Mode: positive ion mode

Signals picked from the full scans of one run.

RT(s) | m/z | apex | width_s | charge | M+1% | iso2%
318 | 757.205 | 6.9e1 | 4 | - | - | -
319 | 955.269 | 2.4e2 | 3 | 1 | 48 | -
319 | 463.130 | 1.3e3 | 3 | 1 | 25 | 6
319 | 464.139 | 3.0e2 | 5 | - | - | -
320 | 214.187 | 1.4e2 | 4 | - | - | -
320 | 507.125 | 7.7e1 | 4 | 1 | 39 | -
320 | 845.221 | 5.6e1 | 4 | - | - | -
328 | 659.210 | 7.0e1 | 4 | - | - | -
329 | 113.970 | 7.2e1 | 29 | - | - | -
330 | 831.242 | 2.3e2 | 5 | 1 | 45 | -
331 | 493.146 | 3.4e2 | 4 | 1 | 24 | -
331 | 771.224 | 7.1e1 | 5 | - | - | -
331 | 745.222 | 5.6e1 | 4 | - | - | -
331 | 691.239 | 5.0e1 | 4 | - | - | -
331 | 719.228 | 4.9e2 | 4 | 1 | 40 | 13
331 | 754.261 | 7.1e1 | 5 | - | - | -
332 | 689.220 | 6.0e2 | 4 | 1 | 37 | 10
332 | 515.164 | 1.6e2 | 5 | 1 | 36 | -
333 | 801.237 | 1.4e2 | 4 | - | - | -
338 | 659.209 | 9.0e1 | 4 | - | - | -
339 | 158.969 | 6.2e1 | 4 | - | - | -
340 | 801.237 | 2.2e2 | 5 | 1 | 45 | -
341 | 567.186 | 6.7e1 | 4 | - | - | -
341 | 741.219 | 5.2e1 | 5 | - | - | -
342 | 689.219 | 5.6e2 | 4 | 1 | 42 | -
342 | 158.967 | 7.0e1 | 32 | - | - | -
345 | 771.231 | 1.3e2 | 6 | - | - | -
345 | 771.219 | 1.0e2 | 5 | 1 | 47 | 23
346 | 213.157 | 5.5e1 | 4 | - | - | -
346 | 411.050 | 1.5e2 | 4 | - | - | -
347 | 141.965 | 1.1e2 | 83 | - | - | -
348 | 579.145 | 6.6e1 | 4 | - | - | -
349 | 557.177 | 1.6e2 | 4 | - | - | -
351 | 113.968 | 6.8e1 | 20 | - | - | -
362 | 699.202 | 1.4e2 | 5 | 1 | 38 | -
367 | 689.222 | 1.2e2 | 6 | 1 | 32 | -
378 | 430.139 | 8.2e1 | 6 | 1 | 41 | -
379 | 430.146 | 6.2e1 | 5 | - | - | -
383 | 761.239 | 9.1e2 | 5 | 1 | 38 | 11
383 | 557.176 | 4.2e2 | 5 | 1 | 34 | -
383 | 796.276 | 2.0e2 | 5 | 1 | 45 | 15
383 | 801.234 | 8.2e1 | 5 | 1 | 43 | -
384 | 873.190 | 7.0e1 | 5 | - | - | -
390 | 158.966 | 7.0e1 | 8 | - | - | -
392 | 113.969 | 7.1e1 | 30 | - | - | -
396 | 158.968 | 7.1e1 | 54 | - | - | -
396 | 128.958 | 5.4e1 | 21 | - | - | -
402 | 113.969 | 8.3e1 | 61 | - | - | -
407 | 158.969 | 8.1e1 | 8 | - | - | -
413 | 158.966 | 7.5e1 | 7 | - | - | -
417 | 128.957 | 5.2e1 | 7 | - | - | -
423 | 331.088 | 6.5e2 | 7 | - | - | -
423 | 332.096 | 1.4e2 | 6 | 1 | 25 | -
425 | 527.165 | 2.4e2 | 4 | 1 | 27 | -
426 | 301.078 | 7.0e1 | 5 | - | - | -
427 | 710.385 | 3.0e2 | 4 | - | - | -
427 | 351.223 | 2.4e2 | 3 | - | - | -
427 | 713.393 | 1.1e2 | 3 | - | - | -
428 | 275.207 | 5.5e2 | 6 | - | - | -
428 | 293.220 | 3.7e2 | 5 | 1 | 21 | -
428 | 364.143 | 1.8e2 | 6 | 1 | 29 | -
428 | 195.143 | 1.6e2 | 3 | 1 | 12 | -
428 | 385.161 | 6.9e1 | 6 | - | - | -
428 | 383.168 | 8.3e1 | 3 | - | - | -
428 | 352.233 | 5.7e1 | 5 | - | - | -
428 | 149.138 | 5.3e1 | 5 | - | - | -
435 | 527.164 | 1.3e2 | 6 | - | - | -
440 | 128.958 | 5.1e1 | 28 | - | - | -
449 | 165.134 | 5.8e1 | 5 | - | - | -
453 | 277.224 | 2.2e2 | 7 | - | - | -
453 | 149.137 | 8.9e1 | 5 | 1 | 15 | -
453 | 366.158 | 8.7e1 | 4 | - | - | -
453 | 387.175 | 5.7e1 | 7 | - | - | -
453 | 295.234 | 3.4e2 | 3 | - | - | -
453 | 714.415 | 3.2e2 | 4 | 1 | 73 | 22
453 | 195.144 | 2.2e2 | 5 | - | - | -
453 | 353.238 | 2.0e2 | 5 | - | - | -
453 | 717.416 | 1.1e2 | 4 | 1 | 27 | 52
453 | 266.070 | 8.2e1 | 5 | - | - | -
453 | 385.179 | 7.8e1 | 9 | - | - | -
453 | 278.234 | 5.2e1 | 4 | - | - | -
453 | 612.315 | 5.1e1 | 6 | - | - | -
457 | 277.227 | 1.0e2 | 4 | - | - | -
458 | 295.235 | 1.5e2 | 6 | - | - | -
458 | 601.340 | 5.4e1 | 4 | - | - | -
459 | 482.243 | 2.6e2 | 4 | - | - | -
459 | 598.330 | 1.8e2 | 4 | - | - | -
459 | 269.095 | 1.1e2 | 10 | - | - | -
459 | 179.147 | 4.0e2 | 8 | 1 | 20 | -
459 | 161.137 | 3.3e2 | 6 | 1 | 18 | -
459 | 197.159 | 1.4e2 | 4 | - | - | -
459 | 238.073 | 1.1e2 | 10 | - | - | -
459 | 279.098 | 1.1e2 | 3 | - | - | -
459 | 271.092 | 7.0e1 | 9 | - | - | -
460 | 599.332 | 1.3e2 | 4 | - | - | -
463 | 197.162 | 6.7e1 | 6 | - | - | -
473 | 549.314 | 1.3e2 | 8 | - | - | -
473 | 567.334 | 7.0e1 | 8 | - | - | -
474 | 158.968 | 8.1e1 | 79 | - | - | -
475 | 549.320 | 1.0e2 | 7 | - | - | -
488 | 128.959 | 5.0e1 | 4 | - | - | -
493 | 141.965 | 1.4e2 | 261 | - | - | -
509 | 128.956 | 4.9e1 | 17 | - | - | -
515 | 112.020 | 5.3e1 | 65 | - | - | -
531 | 158.967 | 7.1e1 | 10 | - | - | -
534 | 158.967 | 7.4e1 | 29 | - | - | -
539 | 404.216 | 5.8e1 | 9 | - | - | -
540 | 474.261 | 5.7e1 | 10 | - | - | -
540 | 387.189 | 5.1e2 | 20 | - | - | -
540 | 409.173 | 7.5e1 | 20 | - | - | -
540 | 105.075 | 6.4e1 | 15 | - | - | -
541 | 466.230 | 7.8e1 | 6 | - | - | -
543 | 418.233 | 1.1e2 | 20 | - | - | -
543 | 432.247 | 1.1e2 | 10 | - | - | -
543 | 112.020 | 5.2e1 | 18 | - | - | -
545 | 388.195 | 1.1e2 | 4 | - | - | -
551 | 432.251 | 8.8e1 | 12 | 1 | 37 | -
556 | 388.195 | 8.0e1 | 7 | - | - | -
575 | 158.967 | 6.5e1 | 39 | - | - | -
584 | 113.970 | 6.6e1 | 66 | 1 | 12 | -
588 | 112.020 | 5.7e1 | 38 | - | - | -
607 | 158.969 | 5.8e1 | 14 | - | - | -
613 | 353.280 | 7.0e1 | 8 | - | - | -
617 | 476.295 | 4.8e1 | 5 | - | - | -
619 | 476.285 | 5.0e1 | 8 | - | - | -
621 | 519.332 | 7.2e1 | 6 | - | - | -
627 | 694.409 | 8.4e1 | 9 | - | - | -
628 | 353.276 | 1.8e2 | 8 | 1 | 31 | -
629 | 694.421 | 8.6e1 | 6 | - | - | -
630 | 699.370 | 7.8e1 | 10 | - | - | -
631 | 730.297 | 6.2e1 | 8 | - | - | -
634 | 476.290 | 1.6e2 | 15 | 1 | 37 | -
635 | 519.339 | 1.5e2 | 12 | - | - | -
638 | 518.334 | 4.8e2 | 11 | - | - | -
641 | 113.970 | 5.3e1 | 39 | - | - | -
645 | 694.419 | 5.3e1 | 6 | - | - | -
649 | 141.966 | 9.8e1 | 20 | - | - | -
653 | 277.225 | 1.6e2 | 22 | 1 | 22 | -
667 | 521.350 | 1.5e2 | 4 | - | - | -
671 | 579.297 | 7.3e1 | 12 | - | - | -
675 | 333.254 | 1.5e2 | 22 | 1 | 29 | -
675 | 522.305 | 7.5e1 | 8 | - | - | -
677 | 505.270 | 5.6e1 | 7 | - | - | -
677 | 141.965 | 8.4e1 | 20 | 1 | 11 | -
678 | 333.251 | 1.9e2 | 6 | - | - | -
678 | 469.242 | 8.2e1 | 9 | 1 | 27 | -
679 | 487.257 | 1.7e2 | 15 | - | - | -
681 | 335.268 | 1.3e2 | 14 | - | - | -
682 | 478.303 | 4.7e2 | 21 | 1 | 26 | 6
684 | 579.295 | 9.5e1 | 17 | - | - | -
684 | 520.348 | 1.3e3 | 11 | 1 | 29 | -
685 | 113.969 | 4.9e1 | 21 | - | - | -
688 | 353.278 | 1.7e2 | 12 | - | - | -
692 | 537.312 | 7.2e1 | 6 | - | - | -
695 | 333.253 | 6.4e1 | 11 | - | - | -
696 | 487.260 | 1.1e2 | 10 | - | - | -
697 | 335.268 | 1.1e2 | 10 | - | - | -
699 | 141.966 | 8.2e1 | 23 | - | - | -
699 | 279.244 | 5.5e1 | 5 | - | - | -
703 | 489.276 | 5.6e1 | 6 | - | - | -
704 | 353.278 | 9.8e1 | 7 | 1 | 34 | -
710 | 141.965 | 7.3e1 | 11 | - | - | -
711 | 139.997 | 5.0e1 | 4 | - | - | -
715 | 484.396 | 6.2e1 | 10 | 1 | 30 | -
716 | 357.271 | 7.4e1 | 6 | - | - | -
716 | 445.334 | 5.2e1 | 3 | - | - | -
717 | 440.373 | 6.6e1 | 8 | - | - | -
717 | 379.318 | 6.2e1 | 14 | - | - | -
718 | 335.281 | 1.1e2 | 5 | - | - | -
718 | 401.301 | 9.7e1 | 19 | - | - | -
718 | 380.341 | 5.0e1 | 13 | - | - | -
720 | 335.284 | 1.0e2 | 12 | - | - | -
721 | 113.972 | 5.1e1 | 5 | - | - | -
724 | 496.351 | 3.0e2 | 13 | - | - | -
725 | 454.304 | 7.6e1 | 7 | 1 | 30 | -
726 | 497.363 | 7.4e1 | 7 | - | - | -
726 | 497.354 | 8.0e1 | 7 | - | - | -
729 | 141.968 | 7.6e1 | 17 | - | - | -
730 | 357.273 | 6.1e1 | 4 | - | - | -
733 | 454.300 | 5.1e1 | 4 | 1 | 38 | -
735 | 454.311 | 5.8e1 | 3 | - | - | -
736 | 496.351 | 2.1e2 | 6 | 1 | 31 | -
737 | 139.996 | 5.1e1 | 4 | - | - | -
745 | 522.371 | 8.9e1 | 5 | - | - | -
747 | 522.363 | 1.0e2 | 13 | - | - | -
748 | 141.962 | 5.7e1 | 8 | - | - | -
759 | 141.969 | 5.5e1 | 4 | - | - | -
762 | 337.286 | 7.9e1 | 15 | 1 | 26 | -
771 | 184.992 | 5.4e1 | 30 | - | - | -
772 | 141.966 | 6.3e1 | 3 | - | - | -
779 | 141.971 | 7.7e1 | 5 | - | - | -
779 | 337.280 | 6.1e1 | 5 | - | - | -
789 | 141.965 | 5.1e1 | 6 | - | - | -
790 | 139.994 | 6.6e1 | 35 | - | - | -
798 | 184.995 | 5.0e1 | 6 | - | - | -
798 | 312.273 | 5.6e1 | 11 | - | - | -
800 | 311.268 | 2.2e2 | 12 | - | - | -
801 | 447.260 | 6.3e1 | 26 | - | - | -
802 | 465.273 | 8.7e1 | 13 | - | - | -
802 | 141.967 | 5.3e1 | 6 | - | - | -
805 | 539.198 | 5.1e1 | 9 | - | - | -
807 | 111.525 | 5.1e1 | 52 | - | - | -
814 | 447.264 | 5.0e1 | 4 | - | - | -
817 | 311.269 | 1.7e2 | 10 | 1 | 28 | -
817 | 139.994 | 7.0e1 | 23 | - | - | -
817 | 184.992 | 6.5e1 | 17 | - | - | -
820 | 465.273 | 7.8e1 | 12 | - | - | -
821 | 143.966 | 6.1e1 | 27 | - | - | -
828 | 141.986 | 5.2e1 | 4 | - | - | -
828 | 182.972 | 4.9e1 | 9 | - | - | -
830 | 100.512 | 7.5e1 | 87 | - | - | -
833 | 184.991 | 7.8e1 | 17 | - | - | -
833 | 139.995 | 7.6e1 | 13 | - | - | -
836 | 139.992 | 7.3e1 | 7 | - | - | -
845 | 270.105 | 5.8e1 | 6 | - | - | -
848 | 311.271 | 7.3e1 | 3 | - | - | -
849 | 539.203 | 9.5e1 | 10 | - | - | -
850 | 465.272 | 3.0e2 | 42 | - | - | -
850 | 111.525 | 5.9e1 | 73 | - | - | -
850 | 505.260 | 5.6e1 | 4 | - | - | -
851 | 447.261 | 2.6e2 | 44 | - | - | -
851 | 143.966 | 5.6e1 | 10 | - | - | -
852 | 466.277 | 8.3e1 | 25 | - | - | -
854 | 311.267 | 8.4e1 | 20 | - | - | -
855 | 448.266 | 7.6e1 | 19 | - | - | -
856 | 541.198 | 5.3e1 | 9 | - | - | -
859 | 505.262 | 6.2e1 | 5 | - | - | -
859 | 311.272 | 7.7e1 | 7 | - | - | -
862 | 182.973 | 5.1e1 | 7 | - | - | -
864 | 541.211 | 5.5e1 | 9 | - | - | -
865 | 184.995 | 5.9e1 | 6 | - | - | -
865 | 182.973 | 5.1e1 | 7 | - | - | -
867 | 243.894 | 5.5e1 | 14 | - | - | -
868 | 448.266 | 6.0e1 | 22 | - | - | -
869 | 505.264 | 6.4e1 | 27 | - | - | -
869 | 313.282 | 1.2e2 | 24 | - | - | -
869 | 541.204 | 5.2e1 | 4 | - | - | -
872 | 539.202 | 7.0e1 | 5 | - | - | -
876 | 184.992 | 7.4e1 | 46 | - | - | -
878 | 466.271 | 5.5e1 | 8 | - | - | -
879 | 243.896 | 5.7e1 | 2 | - | - | -
879 | 637.316 | 1.7e2 | 5 | 1 | 32 | -
879 | 311.270 | 7.0e1 | 13 | - | - | -
880 | 505.266 | 5.5e1 | 4 | - | - | -
880 | 243.893 | 5.1e1 | 3 | - | - | -
881 | 539.202 | 7.4e1 | 11 | - | - | -
882 | 313.284 | 8.9e1 | 24 | - | - | -
883 | 111.522 | 5.0e1 | 5 | - | - | -
884 | 243.895 | 7.4e1 | 4 | - | - | -
890 | 141.002 | 5.9e1 | 5 | - | - | -
900 | 143.968 | 8.7e1 | 9 | - | - | -
904 | 141.984 | 1.1e2 | 9 | - | - | -
904 | 245.886 | 5.2e1 | 8 | - | - | -
904 | 223.994 | 5.3e1 | 12 | - | - | -
907 | 141.002 | 6.6e1 | 5 | - | - | -
908 | 100.016 | 6.7e1 | 36 | - | - | -
908 | 145.964 | 5.1e1 | 15 | - | - | -
908 | 112.020 | 3.9e2 | 54 | - | - | -
908 | 111.525 | 1.5e2 | 49 | - | - | -
909 | 243.893 | 1.0e2 | 31 | - | - | -
909 | 113.020 | 7.9e1 | 49 | - | - | -
910 | 111.020 | 7.9e2 | 60 | - | - | -
910 | 139.994 | 1.9e2 | 54 | - | - | -
911 | 141.985 | 1.2e2 | 2 | - | - | -
911 | 112.522 | 8.7e1 | 48 | - | - | -
911 | 115.970 | 5.6e1 | 35 | - | - | -
913 | 186.988 | 5.0e1 | 4 | - | - | -
913 | 100.512 | 2.1e2 | 49 | - | - | -
916 | 141.988 | 9.8e1 | 9 | - | - | -
916 | 223.995 | 5.7e1 | 6 | - | - | -
916 | 245.890 | 4.9e1 | 3 | - | - | -
916 | 182.970 | 7.9e1 | 23 | - | - | -
917 | 184.992 | 1.2e2 | 54 | - | - | -
918 | 141.965 | 5.1e1 | 5 | - | - | -
919 | 593.294 | 7.4e1 | 4 | - | - | -
922 | 144.988 | 6.2e1 | 35 | - | - | -
924 | 141.991 | 6.9e1 | 6 | - | - | -
925 | 243.890 | 8.2e1 | 6 | - | - | -
926 | 223.999 | 5.7e1 | 9 | - | - | -
928 | 550.547 | 4.9e1 | 11 | - | - | -
929 | 243.894 | 8.1e1 | 4 | - | - | -
930 | 538.541 | 5.2e1 | 17 | - | - | -
932 | 182.971 | 7.6e1 | 8 | - | - | -
933 | 141.989 | 6.0e1 | 4 | - | - | -
934 | 243.890 | 7.7e1 | 5 | - | - | -
935 | 223.997 | 5.1e1 | 13 | - | - | -
935 | 552.558 | 5.0e1 | 11 | 1 | 55 | -
936 | 384.355 | 5.0e1 | 3 | - | - | -
936 | 140.995 | 5.0e1 | 5 | - | - | -
937 | 144.990 | 6.2e1 | 11 | - | - | -
937 | 538.543 | 5.6e1 | 7 | - | - | -
939 | 243.895 | 7.0e1 | 10 | - | - | -
939 | 540.556 | 5.1e1 | 6 | - | - | -
940 | 338.352 | 1.9e2 | 10 | 1 | 23 | -
940 | 182.971 | 6.2e1 | 8 | - | - | -
941 | 406.339 | 8.8e1 | 11 | - | - | -
941 | 576.553 | 5.4e1 | 5 | 1 | 49 | -
942 | 594.600 | 4.9e1 | 5 | - | - | -
943 | 763.457 | 5.6e1 | 3 | - | - | -
943 | 841.530 | 5.4e1 | 3 | - | - | -
945 | 552.555 | 6.4e1 | 24 | - | - | -
946 | 578.573 | 5.9e1 | 29 | - | - | -
946 | 576.563 | 5.1e1 | 6 | - | - | -
947 | 590.578 | 5.2e1 | 14 | - | - | -
948 | 538.542 | 5.7e1 | 15 | - | - | -
948 | 182.969 | 5.6e1 | 4 | - | - | -
949 | 184.994 | 6.5e1 | 24 | - | - | -
949 | 566.577 | 5.9e1 | 3 | - | - | -
951 | 564.560 | 6.7e1 | 23 | - | - | -
952 | 538.555 | 5.0e1 | 5 | - | - | -
953 | 606.605 | 5.7e1 | 22 | - | - | -
953 | 620.621 | 5.6e1 | 15 | - | - | -
954 | 594.603 | 5.6e1 | 11 | - | - | -
954 | 618.605 | 5.5e1 | 19 | - | - | -
954 | 636.656 | 5.2e1 | 16 | - | - | -
955 | 592.592 | 6.7e1 | 21 | - | - | -
955 | 604.593 | 5.2e1 | 5 | - | - | -
956 | 144.988 | 6.6e1 | 17 | - | - | -
957 | 284.302 | 1.4e2 | 3 | - | - | -
957 | 338.349 | 7.1e1 | 21 | - | - | -
958 | 604.586 | 5.4e1 | 7 | - | - | -
959 | 338.358 | 6.9e1 | 6 | - | - | -
959 | 564.557 | 6.3e1 | 5 | - | - | -
959 | 576.557 | 6.0e1 | 16 | - | - | -
959 | 590.576 | 5.6e1 | 5 | - | - | -
960 | 554.572 | 5.2e1 | 16 | - | - | -
961 | 620.609 | 5.3e1 | 9 | - | - | -
961 | 608.618 | 5.2e1 | 10 | - | - | -
961 | 310.318 | 5.9e2 | 5 | 1 | 28 | -
961 | 590.578 | 5.2e1 | 24 | - | - | -
963 | 594.603 | 6.5e1 | 11 | 1 | 57 | -
963 | 578.577 | 6.3e1 | 5 | - | - | -
963 | 606.607 | 6.3e1 | 12 | 1 | 49 | -
963 | 620.624 | 5.9e1 | 3 | - | - | -
964 | 564.561 | 5.8e1 | 12 | - | - | -
964 | 634.631 | 5.1e1 | 9 | - | - | -
965 | 576.566 | 5.0e1 | 8 | - | - | -
965 | 182.970 | 5.0e1 | 13 | - | - | -
966 | 582.604 | 5.1e1 | 10 | - | - | -
966 | 650.662 | 5.1e1 | 17 | - | - | -
967 | 608.622 | 6.1e1 | 8 | 1 | 44 | -
968 | 604.587 | 5.0e1 | 8 | - | - | -
969 | 618.607 | 6.0e1 | 17 | - | - | -
970 | 580.586 | 6.5e1 | 6 | 1 | 53 | -
970 | 576.557 | 5.3e1 | 5 | - | - | -
970 | 336.335 | 1.8e2 | 4 | - | - | -
970 | 622.634 | 5.5e1 | 18 | - | - | -
970 | 564.548 | 5.4e1 | 12 | - | - | -
970 | 337.344 | 5.2e1 | 3 | - | - | -
971 | 568.591 | 5.5e1 | 9 | - | - | -
972 | 582.600 | 5.2e1 | 10 | - | - | -
972 | 566.568 | 7.4e1 | 14 | - | - | -
973 | 592.582 | 5.9e1 | 5 | - | - | -
973 | 552.555 | 5.3e1 | 17 | - | - | -
974 | 606.606 | 5.6e1 | 6 | - | - | -
976 | 604.593 | 5.0e1 | 4 | - | - | -
977 | 593.582 | 5.2e1 | 5 | - | - | -
979 | 592.592 | 6.0e1 | 3 | - | - | -
979 | 608.620 | 5.4e1 | 10 | - | - | -
980 | 580.590 | 6.3e1 | 26 | - | - | -
980 | 604.583 | 5.0e1 | 11 | - | - | -
981 | 620.622 | 5.5e1 | 9 | - | - | -
982 | 606.607 | 6.0e1 | 5 | - | - | -
983 | 594.608 | 6.2e1 | 4 | - | - | -
983 | 566.579 | 5.3e1 | 6 | - | - | -
984 | 564.554 | 5.9e1 | 4 | - | - | -
984 | 592.590 | 6.6e1 | 4 | - | - | -
985 | 610.193 | 1.1e2 | 6 | 1 | 63 | 45
985 | 338.353 | 5.0e1 | 2 | - | - | -
985 | 630.610 | 4.9e1 | 5 | - | - | -
987 | 580.583 | 6.2e1 | 5 | - | - | -
988 | 606.602 | 5.6e1 | 6 | - | - | -
988 | 101.075 | 1.5e2 | 107 | - | - | -
989 | 144.988 | 8.0e1 | 37 | - | - | -
992 | 566.576 | 5.1e1 | 7 | - | - | -
996 | 620.606 | 5.1e1 | 5 | - | - | -
997 | 144.989 | 8.6e1 | 24 | - | - | -
998 | 592.585 | 5.4e1 | 7 | - | - | -
999 | 413.274 | 7.7e2 | 4 | 1 | 29 | 5
999 | 391.292 | 5.9e2 | 4 | 1 | 33 | -
999 | 149.029 | 1.9e2 | 4 | 1 | 9 | -
999 | 436.354 | 6.0e1 | 3 | - | - | -
999 | 594.597 | 5.5e1 | 3 | - | - | -
1000 | 803.556 | 1.4e2 | 4 | - | - | -
1000 | 279.164 | 7.4e1 | 4 | - | - | -
1000 | 620.622 | 5.4e1 | 13 | - | - | -
1001 | 393.304 | 2.5e2 | 4 | - | - | -
1001 | 371.329 | 6.5e1 | 4 | - | - | -
1001 | 394.317 | 6.6e1 | 3 | - | - | -
1002 | 371.322 | 5.4e1 | 5 | 1 | 28 | -
1003 | 622.637 | 5.6e1 | 21 | - | - | -
1007 | 537.181 | 1.2e2 | 6 | - | - | -
1008 | 536.174 | 1.9e2 | 5 | 1 | 53 | 52
1009 | 608.620 | 5.9e1 | 16 | - | - | -
1009 | 592.591 | 5.2e1 | 3 | - | - | -
1009 | 620.613 | 5.0e1 | 7 | - | - | -
1014 | 592.594 | 5.4e1 | 6 | - | - | -
1019 | 340.366 | 2.1e2 | 3 | - | - | -
1019 | 226.189 | 5.5e1 | 5 | - | - | -
1019 | 339.344 | 1.7e3 | 3 | - | - | -
